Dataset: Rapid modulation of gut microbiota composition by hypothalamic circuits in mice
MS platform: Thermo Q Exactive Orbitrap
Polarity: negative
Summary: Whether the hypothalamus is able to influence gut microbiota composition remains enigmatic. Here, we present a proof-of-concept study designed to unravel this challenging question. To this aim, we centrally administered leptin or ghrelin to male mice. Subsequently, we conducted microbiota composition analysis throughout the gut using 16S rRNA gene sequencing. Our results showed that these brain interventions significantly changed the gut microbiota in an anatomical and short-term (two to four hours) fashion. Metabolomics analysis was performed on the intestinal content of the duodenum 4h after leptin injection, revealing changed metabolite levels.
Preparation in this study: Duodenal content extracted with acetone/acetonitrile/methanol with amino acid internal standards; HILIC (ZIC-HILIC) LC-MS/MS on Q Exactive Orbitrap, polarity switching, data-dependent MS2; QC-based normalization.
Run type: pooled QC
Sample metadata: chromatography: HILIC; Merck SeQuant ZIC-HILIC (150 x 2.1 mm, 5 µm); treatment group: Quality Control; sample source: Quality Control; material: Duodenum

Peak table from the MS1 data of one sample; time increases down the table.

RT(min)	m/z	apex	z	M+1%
23.25	213.9171	4.2e4	-	-
23.25	174.0417	4.2e4	-	-
23.25	156.0678	3.6e4	-	-
23.30	170.9454	5.6e4	-	-
23.30	310.9317	4.0e4	-	-
23.30	132.0680	3.8e4	-	-
23.30	177.0414	3.3e4	-	-
23.35	130.0885	1.7e5	-	-
23.35	209.0673	1.6e5	-	-
23.35	148.0450	1.4e5	-	-
23.35	195.0520	1.3e5	-	-
23.35	204.9251	1.2e5	-	-
23.35	265.9505	6.1e4	-	-
23.35	187.8728	5.5e4	-	-
23.35	190.0189	4.9e4	-	-
23.35	173.9664	4.2e4	-	-
23.35	197.0676	3.8e4	-	-
23.35	248.8874	3.4e4	-	-
23.35	220.9627	2.5e4	-	-
23.41	88.9886	6.0e4	-	-
23.41	194.0830	5.1e4	-	-
23.41	131.0475	5.0e4	-	-
23.41	164.9581	5.0e4	-	-
23.41	177.9065	4.1e4	-	-
23.41	266.9250	2.9e4	-	-
23.51	91.0273	4.1e5	-	-
23.51	130.9935	4.1e4	-	-
23.51	178.9783	3.3e4	-	-
23.51	157.9718	3.2e4	-	-
23.57	174.0030	3.1e5	-	-
23.57	146.9732	6.8e4	-	-
23.57	92.0351	5.8e4	-	-
23.57	292.9866	4.8e4	-	-
23.62	229.0062	7.1e4	-	-
23.62	144.9246	4.3e4	-	-
23.62	147.9712	3.3e4	-	-
23.62	187.9351	3.3e4	-	-
23.62	221.9032	2.9e4	-	-
23.73	313.0984	5.4e4	-	-
23.73	213.9114	5.0e4	-	-
23.73	328.9039	4.5e4	-	-
23.73	214.8918	4.3e4	-	-
23.73	219.0148	3.6e4	-	-
23.73	144.9930	3.3e4	-	-
23.78	91.0272	4.3e5	-	-
23.78	90.9972	2.2e5	-	-
23.78	91.0147	1.4e5	-	-
23.78	82.9467	5.6e4	-	-
23.78	187.0985	2.9e4	-	-
23.83	90.9804	4.1e5	-	-
23.83	136.8958	6.0e4	-	-
23.83	73.9707	3.2e4	-	-
23.89	68.9958	2.7e5	-	-
23.89	102.0206	2.4e5	-	-
23.89	195.8116	1.7e5	-	-
23.89	226.9097	1.6e5	-	-
23.89	194.9250	1.4e5	-	-
23.89	260.9160	7.3e4	-	-
23.89	228.9048	7.2e4	-	-
23.89	185.0576	5.6e4	-	-
23.89	190.0188	5.3e4	-	-
23.89	277.9065	5.1e4	-	-
23.89	176.0395	4.0e4	-	-
23.89	295.2281	2.9e4	-	-
23.94	91.0278	4.6e5	-	-
23.94	192.9296	3.1e5	-	-
23.94	209.9197	1.2e5	-	-
23.94	211.9145	9.3e4	-	-
23.94	137.0468	5.3e4	-	-
23.94	326.9037	4.5e4	-	-
23.94	245.9025	3.8e4	-	-
23.94	249.8924	3.6e4	-	-
23.99	146.9245	1.1e5	-	-
23.99	270.9352	5.2e4	-	-
23.99	190.9504	5.1e4	-	-
23.99	333.9383	4.2e4	-	-
24.05	245.8949	7.2e5	-	-
24.05	247.8925	1.1e5	-	-
24.05	148.9198	5.3e4	-	-
24.05	191.8625	3.6e4	-	-
24.05	147.0310	3.2e4	-	-
24.10	129.0326	4.7e4	-	-
24.10	185.0938	4.5e4	-	-
24.16	180.0675	4.2e4	-	-
24.16	144.9246	3.8e4	-	-
24.16	126.9063	3.2e4	-	-
24.21	146.9734	6.5e4	-	-
24.21	241.9898	4.1e4	-	-
24.21	214.9542	3.8e4	-	-
24.26	90.9944	1.4e5	-	-
24.26	156.0677	4.4e4	-	-
24.37	90.9812	4.4e5	-	-
24.37	91.0143	1.5e5	-	-
24.37	219.8459	4.2e4	-	-
24.37	73.9708	3.6e4	-	-
24.43	187.8526	5.8e4	-	-
24.43	142.9830	4.1e4	-	-
24.48	403.3071	8.2e4	-	-
24.48	191.8632	4.4e4	-	-
24.48	82.9467	4.1e4	-	-
24.53	122.0261	1.2e5	-	-
24.53	94.0122	9.3e4	-	-
24.59	91.0283	3.6e5	-	-
24.59	68.9958	3.4e5	-	-
24.59	182.9810	9.8e4	-	-
24.59	124.0416	5.3e4	-	-
24.59	132.0680	4.2e4	-	-
24.59	248.0781	3.2e4	-	-
24.64	209.9497	1.8e5	-	-
24.64	91.0149	1.5e5	-	-
24.69	94.9726	6.0e4	-	-
24.69	115.0162	5.3e4	-	-
24.69	135.9724	4.3e4	-	-
24.69	69.0095	4.0e4	-	-
24.69	188.8588	3.8e4	-	-
24.69	243.0623	3.3e4	-	-
24.69	401.2913	2.8e4	-	-
24.75	187.0986	6.3e4	-	-
24.75	173.0942	5.2e4	-	-
24.75	185.0576	4.4e4	-	-
24.75	189.8707	4.1e4	-	-
24.80	91.9910	8.8e4	-	-
24.80	194.0830	6.5e4	-	-
24.80	82.9467	4.2e4	-	-
24.80	180.0676	4.0e4	-	-
24.85	157.0129	3.6e5	-	-
24.85	326.9037	6.0e4	-	-
24.85	125.8741	4.7e4	-	-
24.85	187.9353	4.6e4	-	-
24.91	115.0414	4.8e4	-	-
24.91	238.9321	4.5e4	-	-
24.91	192.9597	4.3e4	-	-
24.96	239.9041	1.2e5	-	-
24.96	114.9912	4.1e4	-	-
24.96	102.9497	3.6e4	-	-
25.01	91.0282	3.8e5	-	-
25.01	210.8679	7.6e4	-	-
25.01	91.0228	5.9e4	-	-
25.07	91.0005	6.3e5	-	-
25.07	228.9991	1.7e5	-	-
25.07	195.9067	7.5e4	-	-
25.07	92.0352	6.1e4	-	-
25.07	143.0725	4.1e4	-	-
25.07	310.9321	4.0e4	-	-
25.12	124.8924	1.0e5	-	-
25.18	209.0673	3.0e5	-	-
25.18	148.0451	2.5e5	-	-
25.18	91.0107	1.9e5	-	-
25.18	164.0728	1.7e5	-	-
25.18	123.0629	1.3e5	-	-
25.18	197.0676	5.9e4	-	-
25.18	146.9727	5.8e4	-	-
25.18	147.0311	5.1e4	-	-
25.18	118.9054	4.4e4	-	-
25.18	73.9709	4.1e4	-	-
25.18	219.0151	3.7e4	-	-
25.18	243.0624	3.3e4	-	-
25.18	270.9353	3.3e4	-	-
25.18	255.9221	3.2e4	-	-
25.23	188.9502	7.7e4	-	-
25.23	88.0046	4.9e4	-	-
25.23	467.3016	4.4e4	-	-
25.28	91.0274	4.0e5	-	-
25.39	68.9958	3.6e5	-	-
25.39	240.9026	1.3e5	-	-
25.44	186.8985	4.5e5	-	-
25.44	215.8813	2.1e5	-	-
25.44	146.9399	2.0e5	-	-
25.44	174.8297	5.5e4	-	-
25.44	130.9935	5.2e4	-	-
25.44	144.9930	4.4e4	-	-
25.44	221.9034	4.4e4	-	-
25.44	183.0044	4.2e4	-	-
25.44	184.9030	4.0e4	-	-
25.44	139.8740	2.9e4	-	-
25.50	189.9325	9.3e4	-	-
25.50	91.0226	8.7e4	-	-
25.50	140.0367	4.4e4	-	-
25.50	90.9115	4.1e4	-	-
25.50	163.9093	3.3e4	-	-
25.55	115.0414	5.3e4	-	-
25.60	172.8689	1.0e5	-	-
25.60	235.9266	9.8e4	-	-
25.60	282.8412	4.7e4	-	-
25.66	122.8956	3.0e5	-	-
25.66	187.8530	8.9e4	-	-
25.66	188.9339	4.6e4	-	-
25.71	168.8373	1.1e5	-	-
25.71	178.9214	5.4e4	-	-
25.76	68.9958	4.2e5	-	-
25.76	189.8708	8.2e4	-	-
25.76	201.1252	7.0e4	-	-
25.76	199.8876	6.5e4	-	-
25.76	187.1097	6.5e4	-	-
25.76	119.0363	6.0e4	-	-
25.76	126.0211	5.2e4	-	-
25.76	196.9478	5.1e4	-	-
25.76	118.0240	4.4e4	-	-
25.76	129.0331	4.3e4	-	-
25.76	160.8803	3.7e4	-	-
25.76	172.0990	3.5e4	-	-
25.82	212.8854	4.9e5	-	-
25.82	158.8478	3.5e5	-	-
25.82	90.9822	2.1e5	-	-
25.82	197.8530	1.0e5	-	-
25.82	92.0352	7.5e4	-	-
25.82	148.9813	4.9e4	-	-
25.82	292.8963	4.2e4	-	-
25.82	143.0725	3.7e4	-	-
25.87	146.9614	7.6e4	-	-
25.87	192.0675	6.8e4	-	-
25.92	207.9192	2.2e5	-	-
25.92	180.9007	2.0e5	-	-
25.92	91.0293	1.9e5	-	-
25.92	224.9093	1.4e5	-	-
25.92	313.2387	9.2e4	-	-
25.92	213.9175	7.2e4	-	-
25.92	136.9111	6.9e4	-	-
25.92	125.8742	5.7e4	-	-
25.92	128.8794	5.0e4	-	-
25.92	267.8479	4.7e4	-	-
25.92	173.0942	3.9e4	-	-
25.92	162.8952	3.5e4	-	-
25.98	190.9294	6.0e5	-	-
25.98	170.8343	1.7e5	-	-
25.98	188.8957	1.6e5	-	-
25.98	172.8313	9.6e4	-	-
25.98	159.9731	8.9e4	-	-
25.98	195.8560	8.1e4	-	-
25.98	146.9730	7.9e4	-	-
25.98	248.8872	6.6e4	-	-
25.98	214.9541	6.1e4	-	-
25.98	265.8774	6.0e4	-	-
25.98	82.9466	5.1e4	-	-
25.98	132.0680	4.1e4	-	-
25.98	173.0576	3.8e4	-	-
25.98	400.2785	3.8e4	-	-
25.98	84.9913	3.2e4	-	-
26.03	141.8692	4.3e5	-	-
26.03	170.8719	1.5e5	-	-
26.03	187.8707	9.0e4	-	-
26.03	183.8493	5.8e4	-	-
26.03	185.0576	5.0e4	-	-
26.03	265.9117	4.7e4	-	-
26.03	450.2861	4.1e4	-	-
26.03	147.0312	3.3e4	-	-
26.03	211.9472	2.9e4	-	-
26.09	189.8502	5.2e4	-	-
26.09	220.9273	3.7e4	-	-
26.14	68.9958	5.0e5	-	-
26.14	168.8881	2.6e5	-	-
26.14	90.9937	1.5e5	-	-
26.14	240.9112	8.6e4	-	-
26.14	146.9731	8.1e4	-	-
26.14	63.9926	7.9e4	-	-
26.14	266.9246	3.9e4	-	-
26.14	172.9424	2.8e4	-	-
26.19	91.0275	4.2e5	-	-
26.19	91.0154	1.3e5	-	-
26.19	157.8845	8.1e4	-	-
26.19	145.8633	5.2e4	-	-
26.25	161.8769	6.4e5	-	-
26.25	188.8587	4.3e4	-	-
26.25	229.9378	3.2e4	-	-
26.30	197.9639	1.7e5	-	-
26.30	182.9812	1.4e5	-	-
26.30	137.0468	5.7e4	-	-
26.30	172.9866	3.7e4	-	-
26.30	124.0417	3.5e4	-	-
26.30	153.9012	3.3e4	-	-
26.35	197.8905	2.0e5	-	-
26.35	310.9321	3.9e4	-	-
26.40	166.8341	1.8e5	-	-
26.40	113.0258	5.4e4	-	-
26.46	187.8706	8.5e4	-	-
26.46	423.2756	5.8e4	-	-
26.46	88.0046	4.9e4	-	-
26.46	114.9912	4.6e4	-	-
26.57	182.9820	2.2e5	-	-
26.57	214.8919	9.7e4	-	-
26.57	131.0727	6.9e4	-	-
26.57	219.0149	4.2e4	-	-
26.62	132.8692	6.3e5	-	-
26.62	154.9296	4.3e4	-	-
26.62	295.2280	3.9e4	-	-
26.62	193.8551	3.4e4	-	-
26.62	136.8959	3.1e4	-	-
26.67	315.8336	1.5e5	-	-
26.67	127.8715	4.8e4	-	-
26.67	144.0466	3.9e4	-	-
26.73	224.8277	6.2e4	-	-
26.73	316.9106	4.5e4	-	-
26.73	68.9939	4.2e4	-	-
26.73	238.9321	4.2e4	-	-
26.78	132.9931	3.9e5	-	-
26.78	317.8305	8.9e4	-	-
26.78	183.0052	6.4e4	-	-
26.78	256.8220	5.8e4	-	-
26.78	261.8130	5.0e4	-	-
26.78	245.9023	3.5e4	-	-
26.78	123.0628	3.5e4	-	-
26.78	160.8982	3.0e4	-	-
26.83	91.0223	6.1e4	-	-
26.83	258.8190	6.0e4	-	-
26.83	145.8633	4.8e4	-	-
26.83	138.8615	3.3e4	-	-
26.83	117.9300	3.3e4	-	-
26.89	116.0367	2.8e5	-	-
26.89	102.0206	2.6e5	-	-
26.89	186.8649	1.3e5	-	-
26.89	158.0834	1.3e5	-	-
26.89	265.8507	1.0e5	-	-
26.89	201.1252	1.0e5	-	-
26.89	219.8460	9.9e4	-	-
26.89	170.9454	9.6e4	-	-
26.89	159.0787	9.2e4	-	-
26.89	187.1095	8.8e4	-	-
26.89	267.8477	8.4e4	-	-
26.89	181.0378	8.2e4	-	-
26.89	126.8823	8.2e4	-	-
26.89	205.8404	8.1e4	-	-
26.89	185.0940	5.1e4	-	-
26.89	134.0506	5.0e4	-	-
26.89	173.0940	4.5e4	-	-
26.89	209.9198	4.5e4	-	-
26.89	213.9115	4.3e4	-	-
26.89	119.0362	4.2e4	-	-
26.89	143.0362	3.6e4	-	-
26.89	118.0241	2.8e4	-	-
26.94	259.8159	2.8e5	-	-
26.94	289.0677	6.7e4	-	-
26.94	221.8429	6.3e4	-	-
26.94	156.0676	3.9e4	-	-
26.94	191.0106	3.6e4	-	-
26.99	91.0264	1.8e5	-	-
26.99	185.0576	5.0e4	-	-
26.99	82.9466	3.9e4	-	-
27.05	90.9811	3.8e5	-	-
27.05	235.9540	3.8e5	-	-
27.05	218.8769	2.1e5	-	-
27.05	213.8841	1.8e5	-	-
27.05	187.8734	8.3e4	-	-
27.05	453.3051	7.8e4	-	-
27.05	91.9907	7.5e4	-	-
27.05	147.9713	4.7e4	-	-
27.05	154.9295	4.6e4	-	-
27.05	125.0006	4.0e4	-	-
27.05	266.9249	3.7e4	-	-
27.05	269.0879	3.2e4	-	-
27.10	86.0001	5.9e5	-	-
27.10	182.9979	2.1e5	-	-
27.10	146.9729	8.6e4	-	-
27.10	191.9296	4.7e4	-	-
27.10	222.8964	3.5e4	-	-
27.15	68.9958	6.1e5	-	-
27.15	72.9933	7.0e4	-	-
27.15	62.0015	2.5e4	-	-
27.21	146.9611	8.4e4	-	-
27.21	142.9830	5.8e4	-	-
27.21	138.0322	5.4e4	-	-
27.21	486.8757	4.9e4	-	-
27.21	265.9117	4.6e4	-	-
27.21	228.9020	4.2e4	-	-
27.21	188.8588	3.9e4	-	-
27.21	190.8558	3.6e4	-	-
27.26	157.9773	1.8e5	-	-
27.26	170.8852	8.3e4	-	-
27.26	172.9588	7.7e4	-	-
27.26	113.0258	4.1e4	-	-
27.32	143.8663	2.7e5	-	-
27.32	163.8408	1.6e5	-	-
27.32	147.9642	1.0e5	-	-
27.32	349.8583	8.1e4	-	-
27.32	187.8706	7.6e4	-	-
27.32	320.8421	7.0e4	-	-
27.32	322.8392	6.7e4	-	-
27.32	90.9878	5.5e4	-	-
27.32	182.8976	5.4e4	-	-
27.32	191.8633	4.4e4	-	-
27.37	163.8740	1.2e5	-	-
27.37	232.9321	8.0e4	-	-
27.37	189.8496	5.2e4	-	-
27.37	214.8925	4.6e4	-	-
27.37	138.8615	4.2e4	-	-
27.37	82.9466	4.0e4	-	-
27.37	365.8321	3.7e4	-	-
27.37	219.0153	3.5e4	-	-
27.37	115.0162	3.4e4	-	-
27.37	325.2392	3.1e4	-	-
27.42	145.9510	6.9e4	-	-
27.42	266.9248	4.2e4	-	-
27.42	140.0116	3.4e4	-	-
27.42	127.9406	2.7e4	-	-
27.48	90.9815	3.3e5	-	-
27.48	222.8304	8.0e4	-	-
27.48	237.9505	3.4e4	-	-
27.53	182.9821	2.6e5	-	-
27.53	104.9551	1.3e5	-	-
27.53	146.9616	9.3e4	-	-
27.53	432.8386	3.8e4	-	-
